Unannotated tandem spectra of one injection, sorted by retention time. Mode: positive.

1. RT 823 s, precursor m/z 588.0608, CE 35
277.0529 9
307.0140 20
319.0929 4
336.8450 9
367.0108 23
391.0431 10
397.0269 25
408.9883 57
427.0267 100
543.9932 9
545.0815 8
571.0723 13

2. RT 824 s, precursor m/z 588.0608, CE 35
381.9729 12
395.0135 5
406.9752 6
408.0664 12
425.2458 27
426.0724 23
544.1638 100
545.1407 8
571.2807 10

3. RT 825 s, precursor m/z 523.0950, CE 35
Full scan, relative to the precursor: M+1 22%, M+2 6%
324.9402 5
342.9360 24
349.0710 10
361.0964 100
362.2480 5
408.3629 10
422.3090 6
505.0867 12

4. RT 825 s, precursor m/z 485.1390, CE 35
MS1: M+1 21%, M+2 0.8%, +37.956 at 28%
146.9439 5
305.0241 6
306.0271 15
317.2802 5
323.0061 50
324.1302 100
423.0352 5

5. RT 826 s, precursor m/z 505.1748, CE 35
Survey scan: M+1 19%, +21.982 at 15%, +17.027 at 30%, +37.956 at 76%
152.0379 5
237.2487 5
256.1043 10
304.6918 7
312.9498 9
325.0807 20
331.0942 6
343.0934 7
349.0455 13
376.0674 21
382.9528 15
407.1343 100
408.7203 10
461.1364 8
487.0371 44
487.9112 5
495.9662 10

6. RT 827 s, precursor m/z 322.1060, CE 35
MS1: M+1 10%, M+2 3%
175.9841 11
192.9951 100
233.1321 4
256.9460 4
304.1513 9

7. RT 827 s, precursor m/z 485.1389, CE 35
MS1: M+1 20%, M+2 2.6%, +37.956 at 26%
146.0433 5
323.0635 32
324.1406 100
468.1890 10
475.1755 6

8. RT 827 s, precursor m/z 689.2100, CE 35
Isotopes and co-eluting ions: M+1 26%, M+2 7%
527.3217 100

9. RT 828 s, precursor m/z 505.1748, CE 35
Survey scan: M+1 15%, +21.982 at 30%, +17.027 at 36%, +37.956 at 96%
163.0688 5
249.2646 5
257.2158 5
325.0924 26
330.4111 5
342.7584 7
376.1524 43
394.7483 12
407.0425 100
419.8875 5
429.3604 5
451.4427 6
484.9568 10
486.9263 60

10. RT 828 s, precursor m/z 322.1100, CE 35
176.0250 12
193.0398 100
233.1243 5
304.1452 8

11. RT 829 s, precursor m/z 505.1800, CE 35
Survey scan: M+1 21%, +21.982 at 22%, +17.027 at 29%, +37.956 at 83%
162.9646 20
313.1409 12
324.9490 45
331.0579 27
333.2219 9
343.2256 6
371.1419 5
376.0242 73
382.0563 8
400.6743 16
407.1496 100
423.6986 6
426.8452 4
440.8805 10
486.7566 100
487.5878 10
496.3390 33

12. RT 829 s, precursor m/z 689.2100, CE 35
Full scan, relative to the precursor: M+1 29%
527.3224 100

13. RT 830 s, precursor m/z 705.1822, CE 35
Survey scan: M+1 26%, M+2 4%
543.2093 100
544.2832 20

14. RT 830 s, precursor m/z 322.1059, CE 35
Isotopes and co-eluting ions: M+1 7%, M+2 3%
176.0354 11
193.0975 100
233.0582 6
304.1090 8

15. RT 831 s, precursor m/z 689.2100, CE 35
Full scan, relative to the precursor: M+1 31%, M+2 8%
527.3493 100

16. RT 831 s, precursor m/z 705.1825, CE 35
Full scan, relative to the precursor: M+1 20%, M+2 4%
543.1587 100
544.2631 51

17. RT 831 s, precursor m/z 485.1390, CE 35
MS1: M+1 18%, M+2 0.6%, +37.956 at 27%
162.9749 13
313.1003 12
322.9915 32
325.1325 100
358.0703 6
371.3403 5
377.4590 4
388.8893 4
396.7715 4
399.7920 6
443.4615 7
451.0186 11
468.6531 5
469.3318 15
477.9288 4

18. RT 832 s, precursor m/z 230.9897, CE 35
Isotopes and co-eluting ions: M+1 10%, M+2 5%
71.0524 27
71.8870 6
114.9895 13
142.9170 28
159.0690 54
173.1254 8
185.1081 29
186.0751 12
187.1469 18
189.9332 44
198.9752 10
213.0876 100
213.9114 11

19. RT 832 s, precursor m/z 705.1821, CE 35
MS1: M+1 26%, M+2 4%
543.1836 100
544.2664 37

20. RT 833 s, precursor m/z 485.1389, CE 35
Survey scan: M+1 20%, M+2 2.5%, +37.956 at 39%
148.1469 7
194.9034 13
208.0988 10
265.2284 24
286.9698 12
288.0651 9
289.0749 11
304.8610 12
312.9845 37
323.1232 49
325.1964 100
358.2753 16
372.3725 6
469.0504 29

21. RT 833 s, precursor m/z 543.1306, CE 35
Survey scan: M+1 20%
381.0885 100
409.0934 4
524.8577 4

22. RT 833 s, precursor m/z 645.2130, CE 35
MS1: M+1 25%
375.1029 6
471.1606 5
483.2368 100
483.8828 4
515.9466 4
599.3340 6
601.1481 7
622.4528 4
627.0760 8

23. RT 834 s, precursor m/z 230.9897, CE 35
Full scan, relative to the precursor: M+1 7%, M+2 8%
86.0505 14
142.0867 11
159.0440 11
184.8899 9
190.0244 10
202.9735 9
213.1567 100
213.8324 14

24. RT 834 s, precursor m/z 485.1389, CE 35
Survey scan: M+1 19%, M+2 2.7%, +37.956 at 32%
162.9358 18
270.8703 4
313.1804 5
323.0269 38
325.1547 100
357.8690 8
371.2841 6
405.7600 12
406.4220 7
442.2256 4
450.6936 10
469.0736 24

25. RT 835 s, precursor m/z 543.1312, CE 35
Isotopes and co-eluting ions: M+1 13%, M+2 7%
381.2397 100
413.3608 5

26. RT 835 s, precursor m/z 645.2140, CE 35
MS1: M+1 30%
483.2560 100
580.3574 5
633.3073 6

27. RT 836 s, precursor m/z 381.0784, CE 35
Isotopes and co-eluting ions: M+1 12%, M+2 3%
197.1576 4
200.8993 51
219.0622 51
249.0298 100
250.0598 7
251.1838 11
256.7149 10
261.0024 13
262.0017 13
288.0539 7
297.3083 5
334.2134 7
335.7255 24
337.0300 80
339.1757 7
344.7352 10
345.3363 7
362.3334 18
363.0921 48
371.2695 39

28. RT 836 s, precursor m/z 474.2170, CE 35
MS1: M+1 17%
284.3214 4
289.0077 14
293.9027 100
311.9436 77
324.8895 32
342.7807 9
345.1685 23
353.4069 7
362.9178 5
376.0005 19
386.0385 4
386.9003 13
395.1125 4
451.3943 8
456.1071 6
465.0787 14
466.0445 10

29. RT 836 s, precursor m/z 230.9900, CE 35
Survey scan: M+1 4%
87.9045 14
115.1539 16
131.8866 20
138.9675 11
141.8634 41
142.9913 32
144.8986 6
159.1212 9
170.0976 30
173.0098 37
186.1552 20
189.9258 100
200.7777 28
203.1081 19
213.2253 98
214.1203 51

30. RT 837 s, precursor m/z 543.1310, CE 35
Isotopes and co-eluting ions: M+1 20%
381.1521 100
397.1295 7
409.3275 10
445.0767 5

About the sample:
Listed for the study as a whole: food metagenome, blank sample
Instrument: LTQ-FT (Thermo Fisher Scientific)
Sample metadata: organism: food metagenome; food: Tofu
Dataset: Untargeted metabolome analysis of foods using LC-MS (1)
